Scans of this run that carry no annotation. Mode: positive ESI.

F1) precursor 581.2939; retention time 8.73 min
115.0538:100 116.0568:10 131.0490:17 181.1014:8 197.1302:5 209.0973:50 210.0993:8 267.1735:23 277.1573:10 295.1671:27 296.1731:6 313.1792:10 503.2539:5 521.2652:9

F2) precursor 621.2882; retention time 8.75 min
115.0537:3 201.0518:3 313.1795:4 315.1858:3 335.1607:57 336.1628:11 395.1816:91 396.1842:20 397.1872:3 399.2157:10 459.2346:11 561.2557:9 562.2619:4 621.2796:100

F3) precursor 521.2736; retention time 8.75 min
91.0547:3 115.0537:100 116.0570:7 131.0495:14 167.0860:3 181.1016:11 209.0960:89 210.0987:11 229.0868:3 295.1712:6 313.1790:36 314.1833:8 503.3340:3 521.2658:12

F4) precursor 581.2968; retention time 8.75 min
115.0542:100 116.0578:10 131.0503:14 181.1007:10 209.0960:51 210.0978:13 249.1629:6 267.1740:18 277.1573:10 295.1690:29 296.1714:5 313.1778:9 503.2563:6 521.2630:8

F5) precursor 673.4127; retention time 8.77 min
83.0488:13 115.0537:14 155.0870:23 183.0800:100 184.0839:17 249.1645:13 277.1584:36 293.1519:24 295.1683:11 311.1638:31 312.1630:13 377.2141:15 637.3082:24 638.3220:9

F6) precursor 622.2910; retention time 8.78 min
133.0637:3 249.0889:4 297.1855:5 313.1799:4 335.1608:60 335.2070:3 336.1638:14 377.1708:3 395.1822:100 396.1844:17 399.2146:17 459.2347:12 561.2624:8 562.2590:3

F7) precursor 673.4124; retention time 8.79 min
83.0483:15 115.0545:20 155.0858:35 183.0809:100 184.0843:17 249.1597:19 265.1629:12 277.1593:45 293.1560:13 295.1701:23 311.1631:54 377.2113:12 637.3116:26 638.3177:12

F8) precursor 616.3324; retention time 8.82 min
115.0540:12 209.0957:6 225.1279:3 253.1210:3 267.1743:6 277.1580:3 285.1849:4 295.1681:14 296.1714:4 313.1798:100 314.1830:25 315.1870:3 355.1896:5 599.2964:3

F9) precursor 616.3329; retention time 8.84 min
115.0538:12 209.0963:6 225.1261:3 253.1224:2 267.1737:4 277.1578:2 285.1849:3 295.1680:13 296.1718:3 313.1797:100 314.1828:20 315.1863:2 355.1886:5 599.3005:3

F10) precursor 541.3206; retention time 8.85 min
115.0536:36 151.1126:7 209.0972:21 211.1102:7 225.1257:10 251.1435:9 267.1736:18 277.1576:12 279.1742:12 295.1692:44 296.1701:9 313.1795:100 314.1824:20 541.3156:25

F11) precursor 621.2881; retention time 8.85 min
133.0627:6 265.1596:9 293.1552:12 294.1583:4 311.1642:27 312.1651:5 313.1817:10 335.1606:67 336.1652:12 395.1821:92 396.1818:20 561.2584:12 562.2564:4 621.2800:100

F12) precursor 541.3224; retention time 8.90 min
115.0538:7 151.1122:7 207.1206:8 209.0974:8 225.1253:6 249.1632:9 251.1438:10 267.1721:13 277.1582:10 279.1781:6 295.1675:39 296.1709:6 313.1779:100 314.1837:28

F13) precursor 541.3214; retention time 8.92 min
151.1106:10 207.1141:7 209.0949:7 225.1316:9 251.1445:9 253.1220:7 267.1735:10 277.1570:9 279.1763:7 295.1693:35 296.1742:8 313.1794:100 314.1820:21 541.3134:34

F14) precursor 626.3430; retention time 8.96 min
88.0752:2 131.0508:3 311.1627:3 313.1782:2 333.1448:13 334.1502:3 365.1704:6 393.1656:75 394.1694:20 395.1727:2 453.1868:100 454.1882:27 455.1973:8 565.3104:3

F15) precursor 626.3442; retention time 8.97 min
293.1538:3 311.1637:4 333.1457:13 334.1517:2 365.1667:6 393.1654:72 394.1690:17 395.1674:3 453.1868:100 453.2450:5 454.1899:24 454.2369:2 455.1941:6 626.3356:60

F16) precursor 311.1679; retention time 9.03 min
121.0610:100 127.0396:66 157.1004:72 161.0970:53 181.0875:80 197.1337:56 203.1398:58 237.1391:73 249.1675:52 253.1154:68 285.1849:52 293.1467:84 295.1694:94 295.2258:65

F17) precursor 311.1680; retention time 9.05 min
95.0824:48 123.0790:73 127.0381:61 133.0999:50 143.0918:53 163.1174:56 205.0889:55 225.1265:68 229.1207:76 265.1579:79 267.1700:100 277.1565:48 293.1679:48 295.1725:49

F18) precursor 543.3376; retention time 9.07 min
193.0877:18 239.1074:12 249.1665:11 251.1425:19 279.1701:11 293.1529:22 295.1663:35 296.1696:19 311.1645:21 313.1789:100 314.1812:26 371.1822:18 541.3165:11 543.3314:14

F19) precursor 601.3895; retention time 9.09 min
109.0645:29 115.0519:22 119.0857:24 175.0747:37 185.0974:24 225.1259:27 227.1082:38 267.1706:58 268.1778:28 293.1529:43 295.1701:100 296.1693:38 311.1627:47 313.1772:89

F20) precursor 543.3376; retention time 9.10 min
207.1171:8 209.0924:5 211.1104:6 225.1251:10 239.1059:5 249.1647:6 251.1422:22 267.1712:11 277.1609:11 279.1743:7 295.1673:33 296.1697:12 313.1801:100 314.1825:23

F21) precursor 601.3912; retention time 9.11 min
88.0745:21 115.0592:19 133.0868:24 137.0981:17 195.1257:16 225.1257:30 267.1601:18 277.1595:43 279.1707:16 295.1690:73 296.1659:33 311.1589:26 313.1815:100 313.2294:18

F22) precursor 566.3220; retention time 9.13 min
201.0520:2 307.1653:3 313.1798:6 315.1816:3 335.1615:49 336.1651:12 337.1670:2 395.1813:100 396.1846:26 397.1920:6 505.2902:14 506.2890:5 564.3036:3 566.3143:59

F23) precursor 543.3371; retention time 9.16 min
207.1158:6 209.0970:7 225.1272:10 249.1629:8 251.1429:23 267.1733:13 277.1582:9 285.1844:5 295.1682:33 296.1717:7 313.1797:100 314.1828:24 541.3136:9 543.3303:16

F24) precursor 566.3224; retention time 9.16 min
201.0526:2 307.1660:4 313.1755:2 314.1800:3 315.1830:3 335.1610:50 336.1634:14 395.1816:100 396.1848:29 397.1944:4 505.2885:14 506.2952:6 564.2951:3 566.3145:64

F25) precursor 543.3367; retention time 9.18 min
207.1162:6 209.0969:6 225.1262:6 249.1651:8 251.1422:20 253.1230:6 267.1739:12 277.1576:13 295.1689:38 296.1711:9 313.1799:100 314.1816:27 541.3107:10 543.3289:16

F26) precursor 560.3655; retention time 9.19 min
207.1167:2 211.1118:3 225.1271:3 249.1630:2 253.1228:3 267.1742:8 277.1584:4 285.1845:3 295.1696:20 296.1722:5 313.1814:100 314.1832:17 315.1858:2 355.1889:2

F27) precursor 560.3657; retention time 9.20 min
207.1174:2 211.1118:2 225.1276:4 249.1636:2 253.1223:3 267.1746:9 277.1587:4 285.1844:3 295.1697:22 296.1721:5 313.1815:100 314.1833:19 315.1853:2 355.1888:2

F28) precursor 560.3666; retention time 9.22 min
211.1117:2 225.1272:3 249.1641:2 253.1221:3 267.1749:8 268.1778:2 277.1589:4 285.1848:3 295.1699:22 296.1726:5 313.1820:100 314.1836:19 315.1854:2 355.1898:2

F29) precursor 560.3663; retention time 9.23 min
207.1171:2 211.1120:3 225.1275:4 249.1637:2 253.1220:3 267.1746:9 277.1583:4 285.1844:3 295.1700:23 296.1725:5 313.1819:100 314.1834:19 315.1859:3 355.1898:2

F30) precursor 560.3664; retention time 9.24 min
207.1170:2 211.1120:3 225.1276:3 249.1638:2 253.1219:3 267.1744:9 277.1588:5 285.1850:3 295.1695:22 296.1726:5 313.1819:100 314.1834:19 315.1859:2 355.1897:2

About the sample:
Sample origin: Euphorbia abdelkuri
Instrument: Maxis II q-TOF
Preparation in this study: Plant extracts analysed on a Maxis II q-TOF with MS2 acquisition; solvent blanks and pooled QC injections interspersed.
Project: Various plant parts
